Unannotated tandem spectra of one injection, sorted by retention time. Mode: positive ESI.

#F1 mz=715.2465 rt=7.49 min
142.9387 14
164.9206 100
232.9080 54
300.8951 6

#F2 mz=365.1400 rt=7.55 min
62.9494 4
64.9777 5
73.0283 4
90.9766 44
158.9648 11
282.9554 5
365.1362 100

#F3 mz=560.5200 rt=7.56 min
255.2318 100
256.2344 14
560.5214 25

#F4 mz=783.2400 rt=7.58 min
59.0610 6
90.9768 14
101.0712 4
142.9387 23
158.9647 6
164.9206 100
226.9521 5
232.9078 70
262.2521 13
300.8965 5

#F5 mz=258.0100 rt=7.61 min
80.9481 7
87.9771 100
90.9766 6
104.0083 71
105.0037 13
147.0146 17
148.0092 7
190.0199 21

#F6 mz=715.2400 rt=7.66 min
142.9388 20
164.9207 100
232.9082 53
262.2528 7
300.8942 4

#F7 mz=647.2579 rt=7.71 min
59.0498 4
90.9767 52
115.9641 12
142.9387 28
158.9642 30
164.9207 100
213.9320 6
226.9517 33
232.9081 50
236.9476 4
238.9069 4
306.8942 10

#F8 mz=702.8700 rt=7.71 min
90.9767 42
138.0548 9
158.9643 39
226.9519 100
282.2783 4
294.9397 5
308.2939 7
362.9279 22
430.9132 8

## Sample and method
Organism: Homo sapiens
Acquired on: Q Exactive
Study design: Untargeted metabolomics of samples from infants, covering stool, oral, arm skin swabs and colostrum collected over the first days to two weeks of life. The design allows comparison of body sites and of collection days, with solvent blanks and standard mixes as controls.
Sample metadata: extract: ethanol-water (9:1); method: C18 reverse phase, positive ESI, Q Exactive; time: day 5; material: feces
